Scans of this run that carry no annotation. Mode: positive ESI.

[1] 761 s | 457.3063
mz <- c(187.0177, 201.2106, 203.0375, 205.0151, 215.0989, 229.0812, 230.0523, 245.0458, 247.0783, 248.0472, 296.1239, 297.0919, 298.0694, 315.1710, 337.1854, 351.2235, 355.1916, 369.1281, 421.2440, 422.1935, 439.2137, 440.1874)
I <- c(3, 2, 7, 6, 3, 7, 2, 14, 34, 7, 2, 22, 5, 3, 6, 5, 3, 5, 79, 25, 100, 28)

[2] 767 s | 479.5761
mz <- c(247.0704, 302.9679, 318.0311, 319.0782, 332.0844, 355.1594, 371.1285, 372.0223, 373.1061, 378.3414, 383.0533, 387.3344, 391.2315, 407.1725, 421.2202, 429.2237, 433.2876, 434.3250, 435.2892, 436.2928, 443.1793, 444.2302, 445.1392, 446.2145, 451.2154, 459.1653, 460.1335, 461.2077, 462.2274, 463.1784, 465.1783)
I <- c(5, 6, 7, 4, 2, 5, 4, 2, 5, 3, 2, 2, 2, 2, 4, 3, 19, 43, 13, 3, 33, 11, 2, 4, 13, 2, 4, 100, 23, 11, 2)

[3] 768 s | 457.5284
mz <- c(191.0794, 200.1401, 203.0399, 212.1652, 228.0128, 230.0722, 242.1504, 245.0951, 247.0970, 248.0440, 256.1092, 284.2269, 297.0805, 298.0850, 312.1664, 315.1526, 328.2417, 337.1566, 356.1394, 366.4009, 367.3505, 369.1074, 393.2716, 395.2933, 399.2109, 410.2806, 411.2554, 412.2576, 413.2630, 421.2164, 422.2366, 423.2449, 438.3019, 439.2102, 440.2397, 441.2365)
I <- c(5, 15, 6, 8, 5, 6, 5, 13, 28, 5, 6, 8, 21, 9, 9, 5, 5, 12, 6, 51, 12, 8, 5, 6, 5, 7, 13, 6, 19, 77, 26, 5, 39, 100, 41, 17)

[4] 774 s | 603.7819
mz <- c(309.3246, 310.0994, 349.2402, 393.1916, 395.3033, 411.1820, 411.3753, 449.2405, 456.3319, 459.1981, 463.1516, 465.5231, 471.3374, 489.1932, 493.1562, 515.2094, 517.1157, 544.1157, 546.4517, 554.3826, 557.3183, 559.2286, 560.3185, 561.0892, 562.0168, 563.9952, 567.2383, 573.3024, 579.2119, 584.6776, 585.3381, 586.4453, 587.2480, 594.2426, 594.5602, 597.7771)
I <- c(25, 19, 20, 30, 22, 19, 26, 18, 35, 37, 22, 20, 23, 18, 26, 21, 44, 26, 27, 21, 70, 27, 100, 20, 21, 25, 19, 25, 23, 27, 24, 53, 29, 20, 24, 28)

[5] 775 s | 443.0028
mz <- c(159.0315, 185.1062, 205.1053, 231.0939, 255.0939, 271.0974, 273.0928, 281.1269, 283.1390, 299.1552, 303.1436, 313.1870, 315.1942, 317.1453, 329.1517, 335.1335, 353.2213, 354.2211, 355.2063, 367.1673, 379.2142, 395.2758, 396.1923, 397.2707, 405.2688, 406.2226, 407.1934, 409.2560, 410.3185, 413.1535, 423.2064, 424.2556, 425.2586, 426.2848, 434.1889, 434.6741)
I <- c(7, 8, 8, 7, 7, 6, 8, 11, 14, 16, 7, 9, 17, 16, 14, 7, 30, 8, 12, 7, 14, 51, 18, 23, 12, 9, 29, 24, 7, 7, 100, 70, 70, 19, 52, 16)

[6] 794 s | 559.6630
mz <- c(161.0199, 192.9593, 255.1465, 267.1774, 274.1467, 331.1139, 347.0529, 348.9789, 349.1854, 350.1459, 363.1691, 365.3029, 375.0207, 407.1153, 419.1470, 432.2111, 457.2405, 459.2400, 484.1155, 497.1194, 501.4286, 504.7704, 513.2096, 515.3295, 518.3649, 523.5843, 525.3966, 537.3663, 539.8333, 541.3656, 543.2050, 543.7864, 544.9852)
I <- c(10, 54, 18, 28, 49, 12, 33, 54, 26, 11, 3, 34, 18, 16, 13, 41, 31, 8, 53, 2, 21, 14, 33, 100, 8, 64, 9, 12, 8, 22, 4, 15, 6)

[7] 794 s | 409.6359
mz <- c(125.1330, 154.9485, 159.0442, 171.0870, 173.0844, 181.0939, 191.0320, 195.0636, 197.1970, 201.0700, 202.1051, 207.1996, 213.0955, 223.0750, 225.1012, 227.0949, 238.1400, 239.0701, 243.1468, 247.1631, 249.1006, 250.1944, 265.0787, 266.0998, 267.1379, 269.0759, 279.1599, 280.1107, 293.1826, 307.1677, 321.1183, 322.1241, 325.0257, 391.1756, 392.2234, 393.2764)
I <- c(63, 11, 13, 32, 11, 15, 25, 18, 26, 16, 11, 13, 22, 12, 43, 23, 13, 13, 16, 14, 84, 14, 96, 27, 100, 12, 15, 22, 15, 39, 58, 13, 17, 63, 16, 36)

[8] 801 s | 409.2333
mz <- c(125.1120, 147.0783, 171.1010, 173.0828, 183.1179, 189.0749, 197.0237, 201.0951, 223.1895, 225.1059, 229.0668, 237.1010, 239.0952, 241.1778, 247.0956, 249.1227, 253.1372, 254.1359, 255.0749, 256.0898, 265.0911, 267.1110, 268.1251, 269.0469, 281.1703, 282.0978, 283.1105, 284.1204, 321.1595, 361.2144, 362.2323, 365.2473, 366.2864, 379.2886, 389.2260, 391.2379)
I <- c(10, 18, 18, 17, 21, 13, 12, 36, 11, 13, 13, 14, 18, 10, 12, 26, 15, 12, 66, 10, 35, 33, 61, 10, 11, 17, 100, 21, 15, 9, 10, 84, 20, 18, 30, 50)

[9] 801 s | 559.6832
mz <- c(201.2091, 225.0034, 244.0220, 254.0532, 305.0786, 322.7029, 351.1780, 360.8348, 365.0846, 395.0535, 402.1829, 406.0218, 413.0874, 415.1810, 429.3030, 436.3873, 437.1697, 448.2717, 471.1999, 489.3315, 499.3835, 513.2719, 515.0368, 515.4172, 517.2072, 523.1864, 540.2139, 541.1514, 541.3244, 542.3134, 543.2151, 549.2866, 550.0930, 550.7648, 551.2498, 554.9119)
I <- c(24, 31, 23, 38, 22, 25, 24, 37, 22, 40, 26, 23, 24, 24, 31, 27, 25, 28, 49, 22, 22, 23, 26, 22, 44, 22, 58, 67, 88, 93, 52, 100, 36, 23, 86, 27)

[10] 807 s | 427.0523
mz <- c(227.1678, 239.1059, 241.1055, 253.1427, 255.1630, 256.1252, 257.0952, 267.1302, 281.1414, 283.1008, 284.1637, 285.1492, 295.0907, 297.1260, 299.1010, 301.1480, 303.1398, 309.2269, 321.1879, 327.2570, 337.2436, 339.1938, 355.1920, 363.2639, 379.2883, 380.2755, 381.2348, 382.2377, 383.2014, 391.2055, 397.2129, 398.2160, 407.2458, 408.2267, 409.2430, 410.2387)
I <- c(5, 6, 7, 8, 24, 9, 7, 7, 9, 36, 7, 35, 5, 5, 16, 18, 14, 5, 6, 9, 12, 12, 9, 5, 22, 6, 25, 8, 9, 16, 11, 6, 68, 23, 100, 26)

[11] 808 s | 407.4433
mz <- c(183.0179, 187.0620, 189.0739, 195.0418, 201.0816, 209.0911, 225.0504, 227.1587, 235.1628, 237.0571, 239.1431, 241.1509, 247.1016, 253.0294, 263.1002, 264.1046, 265.0833, 267.1346, 269.0526, 277.1510, 279.1801, 281.0884, 282.1133, 283.1423, 295.1409, 303.1381, 305.1482, 319.0929, 323.1194, 337.1357, 363.2002, 365.2422, 379.2589, 389.2346, 390.1930, 391.2817)
I <- c(12, 20, 30, 16, 24, 14, 18, 15, 12, 13, 14, 17, 12, 14, 21, 11, 33, 15, 12, 12, 15, 73, 25, 43, 17, 14, 17, 13, 36, 34, 15, 23, 12, 100, 23, 30)

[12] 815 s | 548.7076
mz <- c(211.1300, 247.0539, 264.2921, 265.1870, 282.2482, 292.2737, 294.2384, 296.2640, 300.2291, 314.8953, 318.2432, 356.1301, 398.2606, 405.2469, 419.2253, 425.1732, 433.3330, 437.1212, 438.2324, 465.1704, 479.2237, 482.2060, 485.1763, 501.1080, 502.4323, 504.1963, 507.0731, 514.4503, 517.3024, 518.4189, 519.1683, 526.5450, 529.2391, 530.3571, 531.3290, 532.4740)
I <- c(3, 3, 10, 2, 12, 13, 100, 2, 27, 3, 4, 3, 4, 3, 2, 2, 4, 2, 6, 3, 3, 3, 3, 2, 4, 2, 3, 7, 2, 2, 3, 2, 11, 24, 7, 25)

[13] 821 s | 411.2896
mz <- c(121.0972, 129.0488, 147.1240, 161.0193, 171.1194, 173.1008, 191.0510, 199.1029, 205.1167, 211.0240, 225.0885, 227.1069, 229.1246, 239.1632, 251.1592, 253.1618, 265.0852, 267.1431, 269.1712, 270.2054, 271.0608, 283.1686, 285.0959, 286.1517, 287.1598, 341.2475, 351.2563, 353.2267, 354.2385, 365.2023, 373.1826, 374.1643, 391.1648, 392.2252, 393.2599, 394.2827)
I <- c(9, 7, 9, 7, 9, 17, 15, 10, 7, 7, 10, 14, 13, 10, 19, 9, 14, 21, 37, 8, 8, 9, 47, 9, 10, 8, 9, 100, 18, 11, 9, 8, 30, 12, 28, 8)

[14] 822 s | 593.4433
mz <- c(213.2030, 241.2148, 281.1343, 285.1481, 298.9906, 313.0345, 314.0898, 341.2111, 353.2426, 366.2100, 390.8685, 404.2079, 409.2896, 410.2547, 411.3082, 412.3228, 412.7183, 413.2184, 413.7277, 414.2024, 414.6656, 415.1569, 421.1313, 433.2405, 435.3089, 457.3094, 463.1679, 465.0865, 527.6168, 553.0813, 555.6213, 559.4204, 561.2637, 574.2360, 576.5536, 577.5474)
I <- c(3, 5, 4, 3, 3, 90, 19, 19, 7, 3, 3, 4, 16, 13, 100, 27, 9, 58, 31, 31, 10, 5, 3, 4, 5, 9, 8, 4, 3, 4, 4, 6, 3, 4, 11, 7)

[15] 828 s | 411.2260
mz <- c(147.1751, 161.1035, 173.0978, 187.2041, 213.0854, 225.1013, 229.1628, 241.1708, 243.0420, 245.1368, 249.1671, 251.0754, 255.1708, 259.1306, 265.1419, 267.1373, 269.1749, 283.1584, 284.1376, 285.1739, 286.1825, 287.1762, 297.2104, 307.1837, 311.1555, 321.2098, 325.1717, 335.1586, 339.1845, 341.2509, 351.2587, 353.1815, 373.2591, 391.2428, 392.2369, 393.3079)
I <- c(14, 17, 17, 16, 15, 27, 14, 25, 24, 42, 15, 19, 20, 43, 23, 53, 28, 67, 71, 82, 19, 25, 17, 19, 15, 22, 25, 14, 22, 16, 15, 51, 16, 100, 25, 43)

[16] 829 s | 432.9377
mz <- c(187.1244, 199.2093, 240.1516, 241.1156, 252.9653, 253.2435, 283.1396, 289.1466, 292.0529, 293.0207, 305.0222, 318.8974, 324.2095, 333.3040, 341.2487, 350.0612, 361.1781, 362.2655, 373.2555, 384.2417, 385.0533, 386.0989, 386.3867, 387.2075, 388.2119, 391.1960, 392.4529, 395.3174, 396.2931, 397.2961, 411.3033, 413.3163, 413.9180, 414.3366, 415.2205, 416.1456)
I <- c(2, 2, 3, 2, 3, 6, 5, 3, 5, 4, 2, 2, 3, 3, 4, 2, 2, 6, 6, 4, 3, 4, 4, 4, 3, 18, 2, 15, 7, 5, 2, 100, 5, 27, 16, 7)

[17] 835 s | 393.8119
mz <- c(121.1511, 155.0602, 171.0685, 173.0529, 174.1095, 185.0777, 197.0798, 199.0624, 209.1314, 211.1231, 213.1183, 215.1203, 225.1293, 227.0953, 235.0950, 237.1280, 241.2033, 251.1463, 253.1208, 265.1620, 267.1323, 268.1505, 269.1620, 270.1060, 283.1799, 291.1675, 293.1760, 297.1448, 307.1356, 309.1542, 311.1840, 325.1797, 335.2432, 336.1961, 375.2149, 377.2704)
I <- c(3, 3, 8, 10, 3, 4, 3, 9, 4, 9, 6, 3, 3, 5, 3, 3, 3, 8, 5, 4, 22, 100, 41, 5, 7, 5, 9, 4, 5, 7, 16, 4, 19, 3, 9, 16)

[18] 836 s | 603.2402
mz <- c(483.3280, 484.3019, 485.3777, 499.3634, 523.2637, 524.3033, 541.3264, 601.1837, 601.4320)
I <- c(100, 25, 4, 3, 17, 5, 3, 3, 4)

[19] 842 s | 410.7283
mz <- c(133.0791, 137.0784, 189.0786, 191.0685, 197.1345, 201.1158, 203.1261, 217.0614, 227.1439, 229.0723, 231.1117, 243.1008, 255.0972, 257.1325, 267.1225, 269.0983, 282.0959, 283.1078, 284.1534, 285.1342, 286.0722, 287.1147, 297.1627, 307.1600, 311.1531, 321.1628, 325.1452, 335.1977, 339.1628, 340.2093, 341.1772, 353.3090, 373.1476, 391.2368, 392.2344, 393.2349)
I <- c(7, 4, 13, 4, 4, 3, 3, 8, 3, 11, 4, 5, 4, 5, 8, 11, 4, 21, 10, 100, 19, 4, 4, 5, 8, 7, 5, 3, 37, 6, 6, 4, 3, 20, 5, 6)

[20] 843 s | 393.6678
mz <- c(147.1086, 148.9905, 154.9127, 173.0768, 178.9904, 199.1037, 201.0941, 209.1638, 211.1621, 227.0684, 237.0824, 239.0539, 249.1662, 251.1460, 253.1407, 254.1379, 255.0478, 265.1379, 266.1015, 267.0418, 268.1126, 269.1515, 270.1455, 283.1810, 291.1286, 293.1438, 295.1351, 305.2600, 307.2309, 309.1688, 322.1525, 323.1933, 335.2697, 375.2476, 376.3048, 377.2550)
I <- c(4, 3, 4, 7, 5, 10, 5, 6, 9, 7, 6, 6, 6, 11, 100, 20, 4, 11, 12, 14, 45, 20, 5, 6, 4, 4, 4, 4, 4, 7, 8, 11, 10, 39, 9, 7)

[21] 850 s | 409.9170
mz <- c(133.0791, 163.0918, 173.0731, 189.0525, 199.1050, 213.0688, 225.1091, 227.0992, 229.0951, 241.2025, 243.0696, 251.1249, 257.1495, 267.1305, 269.1151, 271.1593, 281.1469, 283.1193, 284.1351, 285.1316, 286.1798, 287.0851, 297.1015, 307.1383, 309.2079, 311.1809, 321.1348, 335.2543, 339.1462, 340.2046, 341.2171, 353.2524, 375.2148, 391.2413, 392.2628, 393.2481)
I <- c(14, 11, 10, 25, 9, 11, 10, 12, 12, 9, 8, 9, 8, 19, 34, 9, 10, 31, 20, 100, 16, 12, 10, 11, 9, 11, 8, 11, 34, 11, 18, 52, 10, 87, 33, 55)

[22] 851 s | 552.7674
mz <- c(186.0843, 206.9953, 270.2894, 272.1056, 282.2509, 283.2410, 296.2892, 297.2882, 298.2805, 300.2102, 301.2691, 311.3257, 421.3568, 425.1253, 428.1979, 439.1802, 465.2516, 466.1248, 477.3180, 478.3457, 479.2357, 479.3758, 481.3370, 491.2837, 493.4389, 507.2946, 508.2896, 513.3113, 514.2948, 515.2690, 534.4581, 535.3345, 535.5208, 536.2340, 541.9465, 542.7862)
I <- c(3, 2, 7, 3, 9, 9, 100, 16, 14, 17, 5, 5, 3, 2, 2, 3, 3, 3, 67, 24, 6, 2, 3, 5, 2, 6, 3, 8, 3, 9, 16, 11, 3, 6, 2, 3)

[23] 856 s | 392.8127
mz <- c(113.1098, 148.9891, 150.0921, 166.9832, 173.0413, 199.0616, 211.0550, 213.0771, 221.0591, 225.1252, 237.0135, 239.0909, 251.1182, 252.2511, 253.1083, 259.8799, 260.2764, 261.1255, 265.0842, 266.0582, 267.1395, 268.1288, 269.1732, 279.0491, 279.9915, 281.1546, 282.0654, 291.1887, 305.2244, 307.1683, 309.1465, 335.2749, 351.2118, 373.2438, 374.2406, 375.2329)
I <- c(12, 100, 8, 18, 4, 6, 6, 5, 4, 3, 4, 5, 6, 3, 3, 5, 7, 3, 11, 4, 27, 67, 28, 66, 8, 19, 3, 3, 4, 3, 8, 13, 3, 6, 3, 11)

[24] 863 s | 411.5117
mz <- c(173.0857, 175.1267, 185.0683, 189.1549, 199.0379, 201.1126, 211.0924, 217.1969, 251.1468, 252.1682, 259.1743, 267.1093, 268.1630, 269.1691, 270.1155, 287.2168, 295.2267, 309.1246, 335.2399, 336.2000, 375.2670, 393.2785, 394.2355, 395.2260)
I <- c(6, 3, 3, 4, 2, 3, 3, 3, 5, 2, 4, 11, 15, 17, 4, 3, 3, 8, 10, 3, 7, 100, 33, 4)

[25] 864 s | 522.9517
mz <- c(240.1788, 270.2936, 271.2072, 296.3156, 297.9911, 298.2762, 299.2932, 300.2720, 327.1471, 424.5008, 441.3029, 468.8665, 514.7406)
I <- c(3, 100, 5, 6, 9, 91, 8, 2, 2, 5, 3, 5, 9)

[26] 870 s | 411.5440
mz <- c(125.1370, 173.1070, 175.1285, 187.1043, 189.1369, 195.1534, 199.1588, 201.1027, 211.1128, 213.0586, 217.1104, 225.0952, 249.1692, 251.0879, 259.1864, 267.1547, 268.1127, 269.1367, 270.1483, 283.2026, 285.0975, 287.1374, 297.1823, 298.1123, 299.1992, 309.1926, 335.1569, 336.2626, 341.2103, 353.3073, 375.2743, 383.1742, 392.3131, 393.2663, 394.2383, 395.3154)
I <- c(2, 8, 2, 2, 4, 3, 2, 4, 3, 2, 3, 2, 3, 4, 3, 10, 7, 14, 3, 5, 3, 5, 5, 4, 4, 5, 7, 4, 3, 2, 4, 3, 6, 100, 28, 5)

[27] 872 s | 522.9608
mz <- c(169.1434, 188.0683, 229.1587, 237.2727, 268.3003, 270.3063, 271.2997, 293.2246, 297.2830, 298.3107, 299.3026, 313.2388, 316.1726, 335.0622, 337.1680, 344.6780, 350.1572, 354.7111, 383.2822, 391.2273, 395.3122, 407.2838, 429.2741, 453.3051, 463.3186, 465.0618, 465.3433, 477.2938, 478.2580, 479.1197, 480.2367, 481.3443, 504.2374, 505.2054, 506.3752, 508.8326)
I <- c(10, 7, 7, 7, 6, 92, 8, 8, 6, 100, 26, 6, 6, 5, 5, 6, 6, 5, 7, 6, 12, 10, 6, 11, 6, 12, 13, 8, 8, 9, 7, 8, 5, 25, 19, 6)

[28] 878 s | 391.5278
mz <- c(149.0102, 150.0617, 157.1755, 167.0747, 171.0477, 183.0750, 194.0530, 199.1111, 211.0453, 215.1483, 225.0474, 237.1005, 239.0980, 241.0800, 249.0697, 251.0558, 253.1120, 263.0556, 264.0924, 265.0751, 266.1604, 267.1551, 268.1384, 269.1320, 277.0970, 279.0997, 289.2330, 293.1478, 303.1307, 305.1868, 321.1446, 323.2208, 333.2375, 347.2135, 373.1908, 375.3206)
I <- c(24, 3, 3, 3, 6, 4, 3, 7, 6, 4, 4, 3, 7, 3, 5, 3, 3, 4, 8, 13, 4, 24, 100, 35, 3, 9, 3, 3, 3, 3, 10, 5, 9, 3, 4, 5)

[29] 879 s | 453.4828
mz <- c(154.0675, 194.9280, 196.9310, 197.1052, 197.9869, 225.1567, 239.1185, 244.2178, 253.1008, 270.2651, 285.1913, 297.2247, 309.1681, 321.0935, 324.2187, 328.1416, 329.1328, 384.0236, 391.2074, 393.1938, 405.3968, 406.2105, 407.1387, 408.4594, 408.9576, 409.2435, 410.2888, 412.6844, 417.2547, 422.3273, 426.7408, 434.2106, 434.4613, 435.2107, 436.3538, 437.1021)
I <- c(11, 11, 17, 13, 21, 11, 36, 18, 16, 11, 16, 11, 13, 10, 13, 10, 10, 12, 11, 48, 12, 18, 18, 13, 13, 33, 13, 16, 17, 11, 13, 100, 18, 81, 71, 12)

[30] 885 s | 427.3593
mz <- c(147.1801, 169.0215, 170.9906, 177.0841, 184.9977, 186.9423, 197.1475, 199.0677, 213.0843, 215.0521, 255.0941, 269.1251, 273.2247, 283.1106, 285.2160, 293.1787, 299.3209, 318.2094, 326.3656, 327.2874, 329.1471, 335.1156, 369.3275, 375.3357, 379.2180, 380.2092, 381.3073, 384.3376, 393.3820, 403.3669, 407.2165, 408.1660, 409.3569, 410.1780, 411.3301, 425.1484)
I <- c(37, 18, 13, 13, 25, 29, 16, 31, 18, 16, 21, 42, 27, 19, 16, 21, 13, 20, 20, 18, 28, 23, 26, 21, 25, 16, 14, 27, 21, 19, 49, 39, 16, 13, 100, 19)

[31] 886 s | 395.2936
mz <- c(185.1058, 199.1076, 213.1144, 215.0940, 223.1170, 225.1001, 227.1487, 237.1691, 239.0280, 240.2770, 241.0469, 249.0683, 251.0975, 252.0673, 253.1409, 265.1204, 266.1939, 269.1734, 270.1402, 271.1813, 279.1255, 293.1819, 294.1813, 297.1746, 307.1845, 308.1987, 311.1888, 312.1872, 321.2081, 325.2019, 326.2023, 335.2195, 337.2042, 375.2906, 377.2761, 378.2870)
I <- c(9, 6, 5, 8, 6, 4, 12, 7, 4, 4, 5, 4, 24, 6, 8, 9, 4, 46, 6, 9, 7, 29, 8, 5, 26, 5, 95, 19, 4, 17, 6, 8, 10, 6, 100, 34)

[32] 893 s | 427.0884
mz <- c(147.0019, 174.1993, 177.0846, 215.1649, 219.1891, 224.0220, 226.1984, 235.0843, 244.0731, 245.2333, 247.1448, 255.2291, 260.2405, 264.0790, 265.0179, 269.2079, 271.1150, 273.1451, 281.1160, 297.1470, 301.2004, 302.2651, 324.3188, 327.2687, 330.8661, 339.1471, 353.1791, 357.1469, 380.2411, 389.1217, 391.2979, 407.1690, 408.2789, 409.2266, 410.2019, 410.3752)
I <- c(27, 9, 6, 7, 6, 9, 10, 6, 8, 12, 11, 8, 12, 7, 6, 11, 10, 6, 14, 6, 10, 7, 13, 29, 6, 8, 10, 6, 11, 10, 21, 100, 25, 36, 8, 7)

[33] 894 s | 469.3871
mz <- c(167.1458, 211.0901, 223.0845, 248.1468, 251.0217, 255.9308, 270.1836, 283.0822, 314.1155, 322.0221, 327.1467, 329.1573, 335.0217, 336.1785, 339.1007, 357.1162, 371.1510, 377.2517, 392.9287, 393.3068, 397.2093, 407.2725, 412.2410, 413.1366, 414.2014, 422.2607, 423.1751, 424.3033, 426.3271, 428.1966, 434.3202, 435.2616, 446.7405, 449.1979, 450.3484, 451.3084)
I <- c(22, 20, 18, 25, 42, 34, 100, 28, 22, 31, 20, 46, 27, 32, 19, 22, 23, 18, 27, 22, 17, 49, 19, 48, 31, 24, 29, 42, 21, 21, 38, 26, 25, 19, 37, 16)

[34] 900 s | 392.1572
mz <- c(161.1279, 171.0975, 173.0651, 174.0871, 183.0207, 187.1325, 197.0602, 199.0988, 209.1081, 211.0776, 213.1056, 223.0706, 225.1183, 227.1442, 229.2123, 237.0982, 238.0794, 239.1316, 241.0908, 247.1259, 249.1149, 251.1000, 265.1221, 266.1178, 267.1277, 268.1629, 269.1113, 279.1347, 293.1429, 295.1897, 303.1541, 307.1646, 309.1619, 321.1753, 335.2449, 373.1375)
I <- c(5, 11, 38, 5, 7, 5, 4, 10, 6, 10, 9, 9, 11, 9, 5, 15, 4, 6, 6, 8, 5, 9, 100, 78, 58, 12, 4, 5, 5, 4, 4, 18, 9, 13, 4, 4)

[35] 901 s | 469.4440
mz <- c(167.7972, 213.0964, 235.0869, 283.1528, 299.1930, 299.7339, 313.0790, 337.1064, 338.2307, 339.0728, 342.0563, 357.1145, 358.0229, 369.0811, 370.1587, 379.2910, 393.1791, 413.1149, 414.1748, 422.1826, 423.1422, 424.1113, 425.2026, 425.7318, 428.8343, 433.2128, 434.1936, 435.2687, 439.1875, 447.2738, 449.4049, 450.3240, 451.3082, 452.3033, 453.2657, 467.3752)
I <- c(10, 11, 10, 30, 11, 15, 28, 13, 11, 13, 11, 31, 22, 30, 10, 11, 14, 100, 19, 16, 10, 11, 11, 12, 10, 20, 14, 13, 14, 15, 10, 20, 47, 11, 13, 20)

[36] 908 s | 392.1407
mz <- c(134.1241, 149.0345, 155.0521, 167.0123, 171.1106, 173.0810, 182.1063, 187.0838, 195.1248, 197.0263, 199.1219, 209.0567, 211.0759, 213.1711, 223.0267, 225.1206, 231.1420, 237.0694, 241.1296, 247.1273, 249.0629, 251.1131, 265.1140, 266.0991, 267.1334, 268.1234, 278.8401, 279.1401, 293.0852, 295.1135, 303.1072, 307.1929, 309.2004, 321.1860, 373.2100, 375.2105)
I <- c(6, 10, 4, 4, 11, 51, 4, 5, 8, 4, 5, 5, 7, 8, 7, 11, 4, 17, 4, 6, 5, 12, 100, 75, 42, 7, 7, 6, 6, 7, 4, 12, 4, 19, 10, 11)

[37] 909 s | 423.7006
mz <- c(161.1575, 163.0873, 175.0910, 177.1594, 191.2073, 199.1299, 203.1023, 213.1723, 215.1374, 217.0708, 227.2040, 231.1295, 232.1347, 243.0669, 245.1485, 257.1275, 259.1921, 260.0831, 271.1428, 273.1475, 281.1879, 282.1434, 283.1701, 285.1979, 286.1456, 293.2545, 297.2893, 299.1585, 311.1226, 313.1872, 339.2846, 377.2498, 381.3141, 405.2964, 406.3066, 407.2599)
I <- c(7, 7, 7, 6, 10, 7, 7, 11, 5, 15, 9, 100, 23, 7, 24, 24, 11, 6, 46, 5, 11, 6, 14, 30, 18, 5, 5, 38, 9, 14, 5, 6, 10, 45, 9, 6)

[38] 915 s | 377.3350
mz <- c(155.0822, 157.0743, 171.0559, 183.1208, 185.1408, 195.1039, 197.1230, 199.1398, 209.1355, 211.1711, 213.1438, 223.0988, 225.1049, 227.1312, 237.0979, 239.1539, 249.1312, 250.1679, 251.1453, 252.1316, 253.1275, 254.1585, 265.1642, 267.1988, 269.2162, 279.1252, 283.2241, 293.1953, 294.1473, 297.1794, 307.1834, 308.2028, 309.1781, 311.2629, 321.1705, 335.2139)
I <- c(8, 7, 5, 16, 8, 8, 13, 6, 8, 6, 11, 9, 6, 9, 7, 5, 11, 6, 55, 20, 26, 5, 8, 4, 6, 9, 13, 100, 19, 13, 24, 5, 4, 5, 4, 10)

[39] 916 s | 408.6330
mz <- c(187.0415, 195.1048, 211.0984, 226.0792, 239.1029, 240.0652, 241.1677, 242.1137, 255.1764, 265.1568, 266.0461, 267.1574, 268.1390, 283.0867, 284.1604, 294.1152, 308.2006, 321.1710, 322.2690, 323.1710, 337.1686, 350.2325, 351.2384, 352.1712, 363.1395, 364.2528, 365.2050, 366.2584, 367.2930, 373.2979, 380.2801, 381.2693, 389.2000, 390.2368, 391.2517, 392.3358)
I <- c(9, 14, 8, 28, 14, 15, 8, 8, 8, 8, 9, 13, 20, 9, 15, 14, 9, 10, 14, 8, 7, 91, 32, 15, 18, 35, 11, 100, 31, 8, 34, 11, 20, 57, 80, 15)

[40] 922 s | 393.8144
mz <- c(117.1423, 134.1030, 135.0631, 137.1531, 145.1434, 167.0175, 171.0328, 173.0626, 174.0592, 183.0357, 185.0998, 186.9735, 193.1159, 197.0132, 199.0990, 210.2026, 211.0746, 213.0758, 223.1574, 227.1686, 239.1143, 249.1239, 251.1309, 252.1497, 267.0977, 268.1534, 282.1533, 283.2470, 291.1714, 305.1331, 309.1292, 322.2377, 323.2131, 324.2177, 375.2304, 376.2939)
I <- c(3, 100, 2, 5, 3, 2, 13, 80, 7, 4, 4, 4, 3, 7, 5, 3, 4, 18, 3, 4, 4, 2, 4, 3, 6, 3, 6, 3, 2, 2, 3, 21, 24, 5, 3, 3)

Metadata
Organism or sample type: Fungi
Instrument: amaZon X
Preparation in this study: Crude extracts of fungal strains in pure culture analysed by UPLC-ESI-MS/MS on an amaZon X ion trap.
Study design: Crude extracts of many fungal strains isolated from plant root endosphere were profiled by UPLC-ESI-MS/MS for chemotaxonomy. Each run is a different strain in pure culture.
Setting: root endosphere isolate
Method: UPLC-ESI-MS/MS, amaZon X
Material: crude extract of pure fungal culture
Data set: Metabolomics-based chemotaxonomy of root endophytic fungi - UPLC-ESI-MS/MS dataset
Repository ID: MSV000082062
